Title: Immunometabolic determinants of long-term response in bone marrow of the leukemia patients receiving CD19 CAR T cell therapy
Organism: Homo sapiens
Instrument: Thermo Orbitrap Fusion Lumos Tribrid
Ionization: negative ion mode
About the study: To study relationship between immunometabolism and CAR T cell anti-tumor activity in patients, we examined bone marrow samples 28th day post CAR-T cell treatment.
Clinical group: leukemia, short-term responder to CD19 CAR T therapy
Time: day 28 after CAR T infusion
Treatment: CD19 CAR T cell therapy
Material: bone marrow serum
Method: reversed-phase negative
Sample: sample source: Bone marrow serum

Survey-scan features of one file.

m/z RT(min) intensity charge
597.4506 12.28 2.7e5 -
463.0398 12.28 2.7e5 -
176.9979 12.29 1.1e6 -
551.4680 12.29 5.2e5 -
411.3848 12.30 1.1e6 -
575.0352 12.31 2.9e5 -
277.1443 12.32 1.1e6 -
562.9958 12.32 2.8e5 -
310.8386 12.33 3.6e5 -
530.9898 12.33 3.2e5 -
131.0350 12.33 3.0e5 -
221.0040 12.34 2.9e5 -
625.0126 12.36 3.5e5 -
591.3907 12.37 4.6e5 -
537.0383 12.37 2.7e5 -
308.9791 12.37 2.5e5 -
488.0236 12.39 2.6e5 -
185.0030 12.39 2.4e5 -
525.0372 12.40 3.4e5 -
130.9290 12.40 2.5e5 -
605.4066 12.44 9.2e5 1
671.0350 12.44 3.8e5 -
443.0334 12.44 3.8e5 -
599.0154 12.44 3.7e5 -
587.0363 12.44 3.5e5 -
641.0458 12.44 3.5e5 -
474.0080 12.44 3.0e5 -
286.9760 12.45 8.1e5 -
158.9875 12.45 2.9e5 -
441.0363 12.45 2.9e5 -
695.0178 12.46 2.7e5 -
667.0222 12.47 3.8e5 -
310.9773 12.48 5.5e5 -
369.0354 12.49 3.0e5 -
411.3847 12.50 5.0e5 -
623.0168 12.51 4.1e5 -
573.0381 12.52 3.4e5 -
375.0262 12.52 2.9e5 -
637.0116 12.53 4.5e5 -
173.0031 12.53 4.1e5 -
489.0374 12.53 3.9e5 -
320.9792 12.53 3.8e5 -
575.0538 12.53 3.4e5 -
423.0269 12.53 3.1e5 -
228.9902 12.54 5.8e5 -
577.4835 12.55 8.6e5 -
337.2055 12.55 5.9e5 -
581.5262 12.56 4.6e5 -
579.4989 12.56 4.4e5 -
579.4396 12.57 1.3e6 1
382.9953 12.58 1.1e6 -
352.9861 12.58 7.6e5 -
362.9887 12.58 7.1e5 -
146.9875 12.58 6.2e5 -
328.9855 12.58 5.8e5 -
229.0094 12.58 4.1e5 -
575.0353 12.58 3.5e5 -
421.0294 12.58 3.4e5 -
436.9869 12.59 1.1e6 -
276.9914 12.59 1.0e6 -
142.9925 12.59 4.9e5 -
509.0439 12.59 4.0e5 -
270.9813 12.59 3.9e5 -
363.0266 12.59 3.6e5 -
505.4265 12.60 3.4e5 -
515.0518 12.60 3.3e5 -
571.0416 12.61 5.2e5 -
551.0154 12.61 5.1e5 -
553.0320 12.61 4.1e5 -
372.9912 12.62 8.9e5 -
223.0198 12.62 4.0e5 -
445.0116 12.63 1.2e6 -
493.0121 12.63 1.2e6 -
437.0049 12.63 1.0e6 -
376.9856 12.63 9.9e5 -
567.0282 12.63 9.8e5 -
549.0183 12.63 9.6e5 -
427.0025 12.63 9.3e5 -
557.0252 12.63 9.2e5 -
340.9848 12.63 7.9e5 -
388.9859 12.63 7.1e5 -
541.0312 12.63 6.6e5 -
451.0209 12.63 6.3e5 -
330.9819 12.63 5.0e5 -
597.0559 12.63 4.5e5 -
236.9959 12.63 4.3e5 -
531.0466 12.63 4.2e5 -
231.0055 12.63 4.2e5 -
599.0155 12.63 4.0e5 -
573.0383 12.63 3.5e5 -
428.9807 12.63 3.4e5 -
415.0021 12.64 1.3e6 -
380.9976 12.64 1.2e6 -
485.0052 12.64 1.2e6 -
511.0027 12.64 1.2e6 -
308.9980 12.64 1.2e6 -
430.9960 12.64 1.1e6 -
384.9927 12.64 1.1e6 -
525.0186 12.64 1.1e6 -
480.9929 12.64 1.1e6 -
